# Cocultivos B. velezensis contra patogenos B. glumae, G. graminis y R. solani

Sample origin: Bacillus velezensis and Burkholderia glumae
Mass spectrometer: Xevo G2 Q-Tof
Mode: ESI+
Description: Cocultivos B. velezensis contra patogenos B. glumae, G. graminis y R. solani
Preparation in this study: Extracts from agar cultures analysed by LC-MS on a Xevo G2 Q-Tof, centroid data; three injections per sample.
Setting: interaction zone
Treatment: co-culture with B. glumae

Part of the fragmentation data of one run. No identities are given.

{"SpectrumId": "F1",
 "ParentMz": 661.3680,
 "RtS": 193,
 "peaks": [[661.3688,999],[331.1768,13],[155.0688,12],[435.2233,11],[243.1253,9],[230.1190,9],[419.2287,9],[501.3109,8],[648.6924,8],[199.0988,6]]}

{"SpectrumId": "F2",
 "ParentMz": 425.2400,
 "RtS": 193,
 "peaks": [[425.2387,999],[259.1010,580],[260.1088,81],[205.0910,71],[217.1245,63],[313.1860,58],[259.1389,56],[231.1409,52],[149.0587,51],[163.0867,46]]}

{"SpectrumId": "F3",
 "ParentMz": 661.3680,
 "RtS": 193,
 "peaks": [[661.3687,999],[243.1275,11],[331.1818,10],[287.1556,9],[199.0970,9],[155.0738,6],[435.2338,6],[171.0688,5]]}

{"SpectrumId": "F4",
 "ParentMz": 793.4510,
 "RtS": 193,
 "peaks": [[793.4487,999],[230.1215,16],[374.1818,15],[508.2723,10],[523.2716,8],[258.0778,7],[521.6848,7],[479.2574,6],[156.0838,6],[732.5227,6]]}

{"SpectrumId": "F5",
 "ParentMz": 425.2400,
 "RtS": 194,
 "peaks": [[425.2398,999],[259.1022,701],[231.1427,101],[260.1039,89],[205.0901,59],[217.1290,48],[163.0786,35],[313.1830,34],[407.2249,32],[231.1087,29]]}

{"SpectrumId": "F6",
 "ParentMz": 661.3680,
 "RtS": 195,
 "peaks": [[661.3688,999],[331.1787,10],[243.1257,8],[419.2307,7],[200.1050,6],[199.0999,6],[347.1763,6],[155.0702,6],[435.2284,5]]}

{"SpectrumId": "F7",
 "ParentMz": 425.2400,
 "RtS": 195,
 "peaks": [[425.2396,999],[259.1002,716],[259.1338,126],[260.1092,88],[205.0910,85],[313.1883,82],[231.1399,75],[163.0786,61],[217.1295,52],[407.2324,51]]}

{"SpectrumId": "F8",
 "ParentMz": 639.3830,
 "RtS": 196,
 "peaks": [[105.0719,999],[121.0678,614],[89.0638,400],[407.2340,154],[93.0725,133],[133.0940,128],[103.0600,122],[147.0841,94],[91.0601,91],[254.1075,86]]}

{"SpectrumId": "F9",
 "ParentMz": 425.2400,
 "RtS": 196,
 "peaks": [[425.2387,999],[259.1017,736],[260.1046,195],[259.1371,194],[205.0886,172],[217.1244,134],[208.0066,119],[177.0833,97],[231.1428,97],[313.1884,93]]}

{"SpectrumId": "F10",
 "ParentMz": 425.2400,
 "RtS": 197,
 "peaks": [[425.2422,999],[259.1081,472],[205.0823,294],[259.0916,250],[178.1037,154],[231.1306,136],[206.9995,116],[313.1841,114],[181.0918,111],[300.1924,97]]}

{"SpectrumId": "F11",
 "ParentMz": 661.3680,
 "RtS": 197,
 "peaks": [[661.3682,999],[155.0714,8],[419.2318,8],[463.2632,7],[200.1095,7],[199.1011,7],[347.1686,7],[113.0517,6],[227.1298,5],[331.1772,5]]}

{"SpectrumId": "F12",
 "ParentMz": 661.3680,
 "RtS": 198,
 "peaks": [[661.3687,999],[156.0835,7],[287.1544,5],[419.2526,5]]}

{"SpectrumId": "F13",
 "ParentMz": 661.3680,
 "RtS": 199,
 "peaks": [[661.3667,999],[501.3086,32],[263.1494,32],[420.2377,28],[243.1341,23],[185.0822,18],[359.2195,16],[390.9086,15],[176.1341,15],[331.1833,12]]}

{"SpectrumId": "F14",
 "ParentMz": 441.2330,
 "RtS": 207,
 "peaks": [[441.2350,999],[111.0462,118],[145.0799,113],[84.0854,105],[105.0344,103],[109.1021,97],[337.1834,90],[93.0760,85],[149.0967,83],[347.9557,77]]}

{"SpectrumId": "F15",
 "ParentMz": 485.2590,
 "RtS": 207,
 "peaks": [[485.2584,999],[107.0829,179],[326.9076,137],[383.9943,121],[297.1837,112],[86.1044,108],[482.6599,93],[245.1275,91],[344.2094,86],[245.1440,82]]}

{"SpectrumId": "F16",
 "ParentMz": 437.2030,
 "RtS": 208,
 "peaks": [[437.2005,999],[93.0730,172],[253.9731,112],[200.1289,86],[237.1197,86],[168.1085,79],[337.8806,68],[212.0777,63],[237.1757,63],[281.1101,63]]}

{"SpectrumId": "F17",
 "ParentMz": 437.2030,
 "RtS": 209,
 "peaks": [[437.2019,999],[303.1357,171],[184.1326,94],[168.9321,92],[315.8959,80],[289.1273,72],[121.0673,64],[259.0949,62],[279.1107,62],[197.0535,60]]}

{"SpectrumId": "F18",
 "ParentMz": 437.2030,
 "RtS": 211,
 "peaks": [[437.2053,999],[259.0971,133],[79.0600,116],[171.0252,88],[370.9229,82],[105.0287,67],[222.1049,67],[290.8534,63],[83.0884,61],[187.1239,61]]}

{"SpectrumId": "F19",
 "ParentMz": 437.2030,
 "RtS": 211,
 "peaks": [[437.2023,999],[105.0786,160],[82.0338,156],[303.1139,145],[128.0730,128],[306.1828,108],[147.0443,97],[254.1894,91],[304.1217,87],[130.9938,82]]}

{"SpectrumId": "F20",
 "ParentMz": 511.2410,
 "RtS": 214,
 "peaks": [[407.2299,999],[408.2251,226],[129.0734,161],[217.1298,121],[117.0721,120],[141.0746,103],[154.0790,79],[241.0914,77],[213.0926,76],[133.1058,73]]}

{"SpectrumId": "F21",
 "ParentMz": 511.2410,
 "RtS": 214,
 "peaks": [[407.2278,999],[408.2299,202],[241.0928,107],[217.1241,76],[105.0732,72],[213.0973,44],[409.2408,41],[130.0580,40],[91.0584,32],[145.1046,30]]}

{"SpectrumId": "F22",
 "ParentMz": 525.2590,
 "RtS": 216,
 "peaks": [[407.2292,999],[408.2305,208],[217.1246,151],[105.0713,112],[91.0557,82],[149.0807,45],[110.0682,44],[241.0937,41],[129.0795,37],[214.0993,37]]}

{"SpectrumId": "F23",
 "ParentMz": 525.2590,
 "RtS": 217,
 "peaks": [[407.2306,999],[407.7863,180],[408.2310,175],[129.0721,130],[225.0306,112],[107.0898,87],[77.0383,66],[241.0833,61],[145.1065,59],[136.0582,55]]}

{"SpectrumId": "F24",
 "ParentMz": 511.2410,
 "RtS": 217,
 "peaks": [[407.2280,999],[408.2244,143],[241.0917,107],[213.0942,85],[155.0926,61],[183.0914,57],[149.1309,44],[169.1098,42],[129.0731,42],[217.1249,40]]}

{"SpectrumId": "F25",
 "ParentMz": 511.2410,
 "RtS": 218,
 "peaks": [[407.2320,999],[408.2261,155],[117.0711,102],[155.0911,92],[184.0931,87],[241.0875,85],[171.1161,83],[247.2500,73],[143.0082,72],[213.0988,63]]}

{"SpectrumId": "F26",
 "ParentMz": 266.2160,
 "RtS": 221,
 "peaks": [[91.0584,999],[136.0653,346],[165.0773,149],[206.0968,110],[180.9243,109],[199.9481,107],[154.1797,88],[79.0585,74],[212.1288,68],[154.0695,66]]}

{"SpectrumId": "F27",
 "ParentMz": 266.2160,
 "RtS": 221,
 "peaks": [[91.0574,999],[136.0701,316],[165.0710,116],[72.0496,89],[151.9281,75],[165.1021,75],[79.0526,71],[92.0606,71],[200.9039,71],[186.0696,66]]}

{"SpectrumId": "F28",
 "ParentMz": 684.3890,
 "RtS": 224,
 "peaks": [[281.1712,999],[184.1167,682],[229.1576,152],[282.1751,110],[185.1202,84],[573.3476,77],[70.0683,75],[428.2408,64],[349.1906,55],[309.1654,54]]}

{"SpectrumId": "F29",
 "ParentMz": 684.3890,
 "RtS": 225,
 "peaks": [[281.1717,999],[184.1179,454],[282.1751,156],[229.1578,76],[185.1215,64],[212.1175,63],[309.1665,60],[70.0692,45],[310.1645,35],[573.3392,27]]}

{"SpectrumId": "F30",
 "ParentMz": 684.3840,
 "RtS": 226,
 "peaks": [[281.1706,999],[184.1178,481],[282.1749,194],[229.1600,188],[70.0682,56],[185.1244,49],[456.2347,36],[199.1139,32],[211.0975,28],[309.1714,28]]}

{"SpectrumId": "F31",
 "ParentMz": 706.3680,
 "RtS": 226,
 "peaks": [[593.2833,999],[706.3724,492],[496.2256,325],[594.2917,249],[450.2216,138],[497.2398,82],[349.1567,57],[451.2374,53],[303.1535,39],[336.1742,38]]}

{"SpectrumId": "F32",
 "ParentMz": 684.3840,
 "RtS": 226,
 "peaks": [[281.1707,999],[184.1179,456],[282.1721,177],[229.1607,127],[284.0444,103],[456.2359,93],[309.1641,90],[428.2465,83],[381.1855,57],[185.1200,44]]}

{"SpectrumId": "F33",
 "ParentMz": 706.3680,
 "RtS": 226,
 "peaks": [[593.2826,999],[706.3710,445],[594.2875,362],[496.2297,303],[349.1524,160],[497.2285,144],[450.2221,138],[660.3820,52],[276.2595,47],[592.2982,40]]}

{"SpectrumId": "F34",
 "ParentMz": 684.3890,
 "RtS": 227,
 "peaks": [[281.1716,999],[184.1194,531],[229.1631,107],[456.2361,54],[309.1649,48],[428.2462,47],[282.1805,38],[279.1992,31],[293.1859,30],[211.1035,28]]}

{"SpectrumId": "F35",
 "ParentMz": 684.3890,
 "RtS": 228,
 "peaks": [[281.1717,999],[184.1186,527],[282.1763,164],[185.1149,91],[91.0560,79],[456.2429,73],[70.0694,63],[309.1594,54],[229.1578,54],[230.1695,52]]}

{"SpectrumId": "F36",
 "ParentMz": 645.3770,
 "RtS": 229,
 "peaks": [[290.1609,999],[389.2318,474],[184.1181,320],[229.1642,242],[107.0506,236],[291.1611,134],[390.2338,127],[456.1202,71],[196.1074,54],[225.1514,51]]}

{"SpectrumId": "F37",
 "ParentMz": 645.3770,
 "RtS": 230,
 "peaks": [[389.2279,999],[290.1600,859],[184.1150,364],[229.1580,354],[291.1624,297],[107.0521,200],[587.3815,125],[199.1456,118],[119.0529,111],[121.0732,106]]}

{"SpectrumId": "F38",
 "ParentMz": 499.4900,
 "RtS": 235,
 "peaks": [[242.2543,999],[88.0795,965],[249.8213,126],[98.0677,73],[179.1566,68],[361.1520,38],[79.0582,35],[230.2499,34],[274.2916,34],[70.0721,33]]}

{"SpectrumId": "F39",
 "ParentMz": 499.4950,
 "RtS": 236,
 "peaks": [[242.2552,999],[88.0801,714],[230.2572,211],[243.2535,208],[182.0612,86],[89.0846,49],[144.0920,39],[188.0779,39],[292.9731,39],[116.0629,37]]}

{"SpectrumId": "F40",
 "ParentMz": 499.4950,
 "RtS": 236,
 "peaks": [[242.2534,999],[88.0791,693],[289.2767,146],[230.2488,92],[243.2611,79],[121.1019,65],[112.0779,55],[299.1018,55],[402.2058,52],[243.1579,50]]}

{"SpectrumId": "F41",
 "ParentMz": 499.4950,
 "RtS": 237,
 "peaks": [[242.2521,999],[88.0793,812],[243.2586,221],[89.0793,135],[242.1608,115],[103.0562,94],[147.1050,91],[232.1153,62],[459.2587,61],[303.9848,58]]}

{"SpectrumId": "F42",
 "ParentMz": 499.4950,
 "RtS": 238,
 "peaks": [[88.0790,999],[242.2576,694],[212.2450,138],[357.0728,133],[275.2803,61],[408.2800,61],[284.1252,56],[186.0657,55],[139.0219,49],[74.0594,48]]}

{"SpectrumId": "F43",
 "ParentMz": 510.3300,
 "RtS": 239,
 "peaks": [[114.0949,999],[299.2637,378],[115.0989,251],[99.0691,118],[129.1054,83],[300.3311,80],[300.2834,70],[132.1075,64],[166.1650,64],[185.0805,62]]}

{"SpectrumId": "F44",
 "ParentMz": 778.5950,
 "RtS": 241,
 "peaks": [[778.5950,999],[214.1138,850],[760.5852,774],[232.1247,701],[761.5872,359],[250.1351,279],[742.5768,257],[274.1332,131],[743.5706,118],[88.0785,110]]}

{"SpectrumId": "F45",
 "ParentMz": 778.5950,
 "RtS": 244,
 "peaks": [[778.5968,999],[760.5862,676],[761.5912,340],[214.1139,325],[232.1226,234],[250.1340,210],[742.5715,132],[274.1353,113],[743.5757,72],[196.1016,71]]}

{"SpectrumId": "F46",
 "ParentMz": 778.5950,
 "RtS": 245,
 "peaks": [[778.5973,999],[760.5897,566],[250.1354,339],[232.1234,322],[761.5884,275],[214.1138,230],[742.5683,179],[274.1365,103],[292.1450,94],[743.5864,81]]}

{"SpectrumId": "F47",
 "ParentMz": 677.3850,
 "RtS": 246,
 "peaks": [[677.3848,999],[515.3297,482],[516.3337,86],[277.1058,23],[631.2878,15],[353.2673,14],[517.3269,13],[347.1112,13],[516.2971,13],[585.3290,11]]}

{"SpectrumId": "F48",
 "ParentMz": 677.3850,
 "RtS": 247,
 "peaks": [[677.3854,999],[515.3311,464],[516.3254,110],[517.3409,33],[373.8946,20],[223.1232,13],[572.2248,12],[659.4384,11],[349.1121,10],[349.3053,10]]}

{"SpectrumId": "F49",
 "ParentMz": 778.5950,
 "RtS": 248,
 "peaks": [[778.5980,999],[250.1355,429],[232.1261,341],[760.5911,230],[761.5901,226],[742.5767,152],[214.1150,146],[292.1420,128],[743.5721,105],[274.1363,81]]}

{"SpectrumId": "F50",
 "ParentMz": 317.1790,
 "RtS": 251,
 "peaks": [[120.0843,999],[103.0582,216],[121.0860,133],[305.1317,101],[272.0439,88],[106.0877,86],[92.0531,77],[81.0735,74],[191.1307,66],[177.8713,59]]}

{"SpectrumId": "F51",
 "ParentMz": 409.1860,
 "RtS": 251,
 "peaks": [[151.9635,999],[194.0113,917],[236.0593,612],[153.9610,427],[196.0089,279],[238.0550,243],[212.0224,121],[254.0708,104],[169.9739,64],[237.0627,48]]}

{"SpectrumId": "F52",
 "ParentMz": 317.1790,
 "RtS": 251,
 "peaks": [[120.0850,999],[242.8806,263],[103.0592,251],[201.0923,175],[93.0751,164],[146.0646,147],[121.0852,138],[201.1691,126],[101.0091,114],[276.8904,107]]}

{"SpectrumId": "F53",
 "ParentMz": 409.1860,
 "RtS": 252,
 "peaks": [[151.9634,999],[194.0108,861],[236.0584,579],[153.9612,387],[196.0090,300],[238.0566,216],[212.0213,105],[254.0686,93],[195.0142,45],[169.9735,40]]}

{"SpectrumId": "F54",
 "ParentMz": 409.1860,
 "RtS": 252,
 "peaks": [[151.9637,999],[194.0116,913],[236.0591,612],[153.9622,395],[196.0093,319],[238.0575,267],[212.0225,129],[254.0712,118],[214.0214,65],[237.0600,56]]}

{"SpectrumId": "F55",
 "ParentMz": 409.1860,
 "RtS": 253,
 "peaks": [[151.9629,999],[194.0105,952],[236.0575,577],[153.9622,411],[196.0094,314],[238.0551,255],[254.0712,131],[212.0217,97],[214.0179,87],[152.9659,67]]}

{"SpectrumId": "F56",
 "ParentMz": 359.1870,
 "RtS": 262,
 "peaks": [[118.0696,999],[146.0660,946],[172.1181,544],[184.1151,432],[157.0927,410],[156.0833,329],[130.0706,301],[144.0881,211],[173.1193,198],[170.0674,181]]}

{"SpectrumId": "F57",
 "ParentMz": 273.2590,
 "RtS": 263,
 "peaks": [[230.2526,999],[212.2462,420],[231.2583,281],[151.9625,162],[107.0883,140],[255.2586,134],[83.0907,126],[121.1127,95],[179.0905,74],[57.0469,73]]}

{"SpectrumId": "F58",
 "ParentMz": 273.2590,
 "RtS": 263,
 "peaks": [[230.2531,999],[213.2406,299],[231.2550,280],[212.2454,268],[151.9619,94],[62.0623,84],[150.9179,80],[152.8748,75],[184.1361,63],[103.9604,56]]}

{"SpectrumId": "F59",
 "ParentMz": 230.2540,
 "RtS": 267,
 "peaks": [[151.0440,999],[95.0528,542],[105.0380,239],[152.0456,198],[77.0411,187],[108.0245,163],[78.0463,100],[139.0556,43],[169.0668,40],[123.0437,37]]}

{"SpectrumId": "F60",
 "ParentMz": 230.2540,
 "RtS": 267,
 "peaks": [[151.0438,999],[95.0530,328],[105.0372,290],[77.0428,198],[152.0453,170],[106.0370,84],[108.0249,76],[96.0577,51],[78.0459,34],[97.0536,31]]}

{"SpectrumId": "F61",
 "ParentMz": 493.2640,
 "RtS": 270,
 "peaks": [[407.2294,999],[266.2572,638],[284.2664,500],[212.2428,392],[396.4377,220],[105.0765,177],[268.2686,168],[408.2343,138],[125.0972,136],[100.0804,132]]}

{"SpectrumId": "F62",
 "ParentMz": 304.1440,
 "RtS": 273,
 "peaks": [[170.1013,999],[156.0847,390],[172.1155,348],[171.1071,327],[157.0921,229],[133.0350,189],[210.1351,162],[196.1192,141],[182.0979,124],[155.0899,81]]}

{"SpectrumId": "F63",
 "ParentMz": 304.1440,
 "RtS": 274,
 "peaks": [[170.1009,999],[171.1080,463],[156.0853,458],[157.0929,334],[172.1164,312],[210.1317,299],[133.0371,189],[196.1208,167],[182.1011,130],[184.1164,117]]}

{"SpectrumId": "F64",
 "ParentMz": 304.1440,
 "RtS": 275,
 "peaks": [[170.1007,999],[156.0852,500],[171.1082,468],[172.1161,380],[157.0905,250],[210.1324,207],[196.1170,174],[184.1141,170],[195.1097,169],[167.0839,107]]}

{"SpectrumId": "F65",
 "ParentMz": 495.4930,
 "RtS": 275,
 "peaks": [[495.4964,999],[184.0790,247],[104.1120,111],[266.2578,98],[212.2420,72],[125.0072,53],[112.0792,47],[268.2670,36],[124.9965,30],[230.0101,26]]}

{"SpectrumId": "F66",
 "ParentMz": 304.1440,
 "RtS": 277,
 "peaks": [[170.1015,999],[156.0831,583],[171.1068,434],[157.0928,247],[210.1384,240],[172.1143,220],[133.0352,187],[228.1049,170],[180.0828,165],[91.0566,131]]}

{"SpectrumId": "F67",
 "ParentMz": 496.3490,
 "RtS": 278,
 "peaks": [[184.0780,999],[125.0034,428],[104.1105,359],[86.1001,331],[266.2536,154],[185.0843,114],[212.2328,100],[252.1577,97],[267.2499,93],[240.2384,85]]}

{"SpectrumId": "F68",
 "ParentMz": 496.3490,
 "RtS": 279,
 "peaks": [[184.0779,999],[104.1097,567],[125.0035,501],[185.0799,254],[86.0995,225],[313.2818,114],[166.0694,74],[84.0829,66],[266.2503,64],[140.1113,61]]}

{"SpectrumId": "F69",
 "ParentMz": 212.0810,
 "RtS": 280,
 "peaks": [[122.0651,999],[146.0659,562],[178.0347,287],[136.0796,259],[179.0429,257],[170.0662,252],[197.0565,243],[155.0431,243],[154.0352,239],[196.1142,203]]}

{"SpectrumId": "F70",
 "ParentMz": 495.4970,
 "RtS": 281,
 "peaks": [[495.5002,999],[184.0784,196],[104.1101,140],[86.1004,62],[212.2449,56],[125.0053,55],[284.2675,53],[154.1486,36],[266.2458,31],[266.2615,24]]}

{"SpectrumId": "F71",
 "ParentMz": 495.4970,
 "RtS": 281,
 "peaks": [[495.5008,999],[184.0748,219],[86.0991,132],[125.0045,94],[212.2404,79],[284.2691,78],[104.1113,76],[266.2562,76],[112.0765,36],[152.0668,26]]}

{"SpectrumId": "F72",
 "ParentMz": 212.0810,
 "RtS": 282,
 "peaks": [[155.0430,999],[122.0627,897],[179.0497,729],[197.0557,536],[108.0841,392],[146.0648,386],[94.0716,266],[169.0597,250],[127.0478,238],[212.0819,230]]}

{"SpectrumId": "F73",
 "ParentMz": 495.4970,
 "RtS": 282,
 "peaks": [[495.4981,999],[184.0764,197],[104.1116,151],[125.0029,124],[86.0990,123],[266.2529,68],[228.2351,38],[268.2749,31],[236.2471,30],[112.0760,29]]}

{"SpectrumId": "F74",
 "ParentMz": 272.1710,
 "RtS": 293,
 "peaks": [[170.1005,999],[171.1079,804],[156.0854,547],[157.0902,402],[172.1198,171],[184.1168,149],[129.0732,142],[142.0821,60],[226.1656,60],[186.0953,57]]}

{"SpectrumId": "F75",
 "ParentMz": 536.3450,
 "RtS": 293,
 "peaks": [[114.0959,999],[135.1231,183],[279.1914,172],[369.1467,123],[325.2820,109],[137.0779,102],[147.1167,70],[184.0936,69],[115.0961,66],[325.2668,66]]}

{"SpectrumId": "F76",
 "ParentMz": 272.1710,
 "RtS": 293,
 "peaks": [[170.0999,999],[171.1081,716],[156.0850,454],[157.0935,202],[172.1160,191],[196.1107,98],[226.1655,94],[184.1167,94],[158.0979,82],[172.0988,70]]}

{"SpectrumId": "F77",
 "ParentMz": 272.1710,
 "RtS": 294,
 "peaks": [[171.1085,999],[170.0999,891],[156.0847,487],[157.0924,254],[172.1157,175],[184.1108,122],[226.1651,105],[128.0677,84],[142.0678,84],[198.1310,80]]}

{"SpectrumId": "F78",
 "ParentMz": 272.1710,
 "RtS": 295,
 "peaks": [[170.1004,999],[171.1069,572],[156.0859,523],[157.0925,360],[172.1142,229],[157.0744,127],[226.1611,91],[184.1201,90],[115.0549,79],[128.0691,69]]}

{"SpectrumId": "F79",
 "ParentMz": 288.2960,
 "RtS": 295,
 "peaks": [[249.1922,999],[233.1615,348],[288.2955,290],[217.1317,155],[203.1178,112],[250.1943,112],[105.0428,96],[133.0647,94],[146.0777,91],[131.0874,85]]}

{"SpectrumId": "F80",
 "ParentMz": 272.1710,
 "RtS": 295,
 "peaks": [[170.1014,999],[171.1110,917],[156.0843,444],[157.0952,378],[172.1166,356],[184.1126,277],[132.9025,140],[129.0710,102],[155.0846,93],[183.2070,87]]}

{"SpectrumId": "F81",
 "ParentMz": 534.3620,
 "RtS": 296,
 "peaks": [[114.0945,999],[152.1124,481],[137.0726,404],[266.1194,295],[384.3685,236],[456.8273,232],[307.1051,209],[448.1367,195],[132.1041,186],[199.0577,173]]}

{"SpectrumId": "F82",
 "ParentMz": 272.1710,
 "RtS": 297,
 "peaks": [[170.0995,999],[171.1051,779],[156.0862,735],[157.0848,259],[129.0777,234],[226.1685,171],[135.8794,155],[184.1088,151],[172.1189,145],[157.0966,136]]}

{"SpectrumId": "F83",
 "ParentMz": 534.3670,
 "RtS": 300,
 "peaks": [[534.3653,999],[137.0747,531],[196.0210,197],[343.1255,149],[138.0773,96],[420.2787,91],[114.0954,73],[317.1774,64],[308.1309,63],[392.2855,63]]}

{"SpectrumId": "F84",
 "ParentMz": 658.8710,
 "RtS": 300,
 "peaks": [[658.8672,999],[598.3842,182],[149.1057,174],[257.1396,149],[654.1807,149],[336.2043,136],[337.2258,112],[244.1286,91],[316.1933,82],[527.7095,82]]}

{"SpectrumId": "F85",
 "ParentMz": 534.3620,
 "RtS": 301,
 "peaks": [[534.3600,999],[137.0728,464],[308.1258,244],[420.2867,150],[172.0867,145],[516.3374,114],[392.2833,88],[81.0779,78],[290.1206,64],[247.1228,57]]}

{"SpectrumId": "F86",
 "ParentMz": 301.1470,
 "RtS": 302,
 "peaks": [[91.0592,999],[166.0796,165],[229.1590,109],[141.0724,104],[105.0372,84],[155.0729,74],[98.0670,69],[227.9014,67],[92.0591,64],[59.9913,60]]}

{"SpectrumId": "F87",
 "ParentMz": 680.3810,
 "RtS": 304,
 "peaks": [[680.3853,999],[105.0734,95],[471.2596,44],[111.0446,35],[318.1940,32],[375.2122,30],[530.3286,29],[258.1452,28],[89.0653,25],[465.2456,25]]}

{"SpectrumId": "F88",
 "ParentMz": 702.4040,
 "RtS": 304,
 "peaks": [[702.3997,999],[650.3865,70],[535.9586,55],[690.5130,52],[596.3964,50],[678.2394,46],[139.0842,43],[391.2009,36],[403.2326,36],[602.8615,36]]}

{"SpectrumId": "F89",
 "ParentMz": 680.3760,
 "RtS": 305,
 "peaks": [[680.3824,999],[515.2707,50],[321.0717,44],[639.3809,31],[331.1820,29],[629.3417,25],[215.1026,24],[106.0802,23],[172.1219,23],[569.3288,23]]}

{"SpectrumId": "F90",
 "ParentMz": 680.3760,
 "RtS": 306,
 "peaks": [[515.2781,999],[464.2656,875],[271.1490,705],[270.1524,620],[185.0870,608],[507.2880,596],[105.0750,595],[199.1028,571],[329.1773,511],[441.7331,486]]}

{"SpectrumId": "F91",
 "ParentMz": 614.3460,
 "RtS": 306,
 "peaks": [[614.3464,999],[486.7025,205],[105.0719,191],[375.2101,158],[447.2708,128],[435.0562,107],[185.0793,105],[507.2509,104],[170.0979,97],[596.3483,95]]}

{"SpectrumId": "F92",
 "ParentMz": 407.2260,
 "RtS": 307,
 "peaks": [[239.1341,999],[254.1538,450],[109.0796,252],[142.0916,245],[178.1394,241],[127.0908,206],[138.0908,156],[137.1105,142],[110.0920,131],[94.0696,122]]}

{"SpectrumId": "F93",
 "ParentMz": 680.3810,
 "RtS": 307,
 "peaks": [[680.3885,999],[319.0890,70],[536.2330,50],[243.1237,47],[452.7969,45],[639.3648,44],[437.2479,40],[545.7506,36],[236.1249,32],[165.1371,30]]}

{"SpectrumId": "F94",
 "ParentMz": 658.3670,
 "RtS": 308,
 "peaks": [[658.3707,999],[133.0882,55],[639.3715,52],[568.3117,50],[111.0413,47],[76.9128,45],[479.2557,45],[143.1301,44],[331.1721,42],[105.0732,37]]}

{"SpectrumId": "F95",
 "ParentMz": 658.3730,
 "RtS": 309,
 "peaks": [[658.3699,999],[336.2103,80],[507.2976,55],[291.1508,37],[479.2529,37],[419.7999,30],[215.1422,29],[419.7289,29],[552.3227,29],[435.2344,28]]}

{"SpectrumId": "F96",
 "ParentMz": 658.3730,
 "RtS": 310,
 "peaks": [[658.3732,999],[338.2925,132],[464.2664,112],[265.1150,82],[201.1801,75],[347.1722,69],[359.2060,65],[336.2193,61],[552.3431,54],[155.0735,47]]}

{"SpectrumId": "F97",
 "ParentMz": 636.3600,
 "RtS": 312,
 "peaks": [[636.3593,999],[461.0847,53],[418.2917,39],[376.2043,32],[551.3066,28],[84.0405,27],[273.1407,27],[524.2957,23],[485.7713,22],[214.1252,21]]}

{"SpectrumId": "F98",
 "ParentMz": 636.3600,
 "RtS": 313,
 "peaks": [[636.3570,999],[105.0734,91],[509.2852,79],[391.1849,73],[295.1470,64],[463.2589,55],[354.1162,52],[184.1119,46],[419.2314,45],[479.2721,43]]}

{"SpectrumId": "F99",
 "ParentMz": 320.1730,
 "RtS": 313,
 "peaks": [[170.1011,999],[171.1080,613],[156.0859,273],[172.1158,202],[184.1166,162],[157.0913,145],[120.0853,109],[228.1068,91],[168.0867,67],[182.1040,61]]}

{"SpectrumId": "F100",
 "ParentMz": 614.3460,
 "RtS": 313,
 "peaks": [[614.3497,999],[105.0736,122],[595.3511,116],[331.1775,89],[227.1269,87],[199.0993,63],[271.1522,60],[551.3099,60],[233.0949,58],[375.2046,57]]}

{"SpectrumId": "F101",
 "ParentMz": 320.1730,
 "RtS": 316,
 "peaks": [[170.1021,999],[171.1082,862],[103.0588,406],[157.0925,289],[120.0842,278],[156.0849,271],[184.1151,229],[172.1163,222],[91.0569,175],[182.1033,109]]}

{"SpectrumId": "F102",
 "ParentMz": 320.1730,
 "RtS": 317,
 "peaks": [[170.1009,999],[171.1079,691],[120.0838,376],[103.0589,333],[172.1165,254],[184.1173,197],[91.0579,193],[157.0911,139],[228.1114,130],[107.0521,102]]}

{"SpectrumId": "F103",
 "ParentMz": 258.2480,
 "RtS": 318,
 "peaks": [[72.0469,999],[230.2592,696],[212.2444,278],[240.2389,223],[142.1149,162],[117.0739,151],[122.0989,143],[90.0546,132],[144.0908,116],[73.0444,99]]}

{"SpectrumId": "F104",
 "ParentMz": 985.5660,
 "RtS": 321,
 "peaks": [[985.5672,999],[639.3699,9],[655.3591,7],[551.3188,6],[214.1219,5]]}

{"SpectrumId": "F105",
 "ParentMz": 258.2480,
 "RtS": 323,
 "peaks": [[72.0490,999],[230.2514,635],[212.2399,147],[196.0849,140],[204.1422,130],[241.2468,106],[205.0099,84],[188.1155,75],[91.0603,72],[218.0156,70]]}

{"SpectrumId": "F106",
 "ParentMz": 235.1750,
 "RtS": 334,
 "peaks": [[179.1119,999],[107.0544,318],[235.1746,205],[110.0733,189],[91.0566,175],[133.9239,141],[132.9142,88],[81.0438,86],[120.0624,83],[83.0634,81]]}

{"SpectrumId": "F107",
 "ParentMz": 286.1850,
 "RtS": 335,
 "peaks": [[170.1009,999],[171.1078,601],[156.0846,292],[184.1173,214],[157.0931,162],[172.1133,139],[128.0654,58],[240.1819,40],[129.0733,39],[197.1253,38]]}

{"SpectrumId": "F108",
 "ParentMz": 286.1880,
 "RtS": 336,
 "peaks": [[170.1008,999],[171.1082,675],[156.0849,265],[184.1169,222],[157.0924,156],[172.1150,138],[198.1324,38],[128.0656,35],[169.0921,34],[153.0745,30]]}

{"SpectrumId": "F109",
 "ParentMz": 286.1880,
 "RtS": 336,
 "peaks": [[170.1011,999],[171.1082,724],[156.0854,272],[172.1147,184],[157.0920,182],[184.1163,180],[196.1172,52],[198.1327,36],[197.1250,33],[286.1856,32]]}

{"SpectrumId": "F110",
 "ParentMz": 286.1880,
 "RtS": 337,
 "peaks": [[170.1008,999],[171.1082,740],[156.0854,304],[184.1168,220],[157.0934,213],[172.1135,182],[240.1788,48],[129.0731,46],[168.0872,43],[155.0867,37]]}

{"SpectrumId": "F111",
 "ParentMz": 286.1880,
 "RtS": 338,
 "peaks": [[170.1009,999],[171.1085,636],[156.0850,297],[184.1172,191],[172.1142,166],[157.0925,136],[198.1300,44],[196.1151,38],[286.1870,31],[158.0931,31]]}

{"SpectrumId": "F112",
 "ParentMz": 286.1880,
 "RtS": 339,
 "peaks": [[170.1009,999],[171.1086,682],[156.0844,280],[184.1166,215],[157.0927,155],[172.1140,146],[155.0830,50],[197.1250,48],[240.1814,43],[286.1843,41]]}

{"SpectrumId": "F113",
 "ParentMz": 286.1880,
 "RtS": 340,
 "peaks": [[170.1006,999],[171.1079,675],[172.1149,274],[156.0854,241],[157.0914,232],[184.1163,200],[129.0760,82],[128.0651,69],[286.1861,59],[198.9390,56]]}

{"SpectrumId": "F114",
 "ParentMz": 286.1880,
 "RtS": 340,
 "peaks": [[170.1008,999],[171.1083,905],[156.0842,369],[172.1159,272],[184.1174,256],[157.0942,227],[197.1216,93],[240.1831,87],[91.0540,77],[141.0711,75]]}

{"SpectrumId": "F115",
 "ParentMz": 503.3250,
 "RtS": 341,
 "peaks": [[503.3235,999],[147.0455,181],[270.1685,64],[426.3430,60],[335.1828,43],[268.1640,39],[268.1474,34],[393.2707,33],[227.0970,32],[459.3390,32]]}

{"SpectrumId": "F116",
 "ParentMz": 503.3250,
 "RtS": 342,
 "peaks": [[503.3282,999],[257.1315,86],[269.1689,80],[147.0434,75],[379.2288,58],[245.1364,55],[287.1514,51],[136.0844,48],[425.7874,48],[246.9949,43]]}

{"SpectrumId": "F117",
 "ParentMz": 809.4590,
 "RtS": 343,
 "peaks": [[809.4587,999],[463.2607,22],[287.1536,17],[199.0983,16],[479.2559,13],[375.2037,13],[243.1257,12],[155.0738,10],[331.1816,10],[271.1543,9]]}

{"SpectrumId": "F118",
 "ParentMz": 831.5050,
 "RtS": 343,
 "peaks": [[105.0734,999],[225.1340,363],[89.0617,178],[133.0889,160],[147.0853,103],[121.0676,100],[226.1368,55],[269.1620,53],[106.0769,41],[103.0584,39]]}
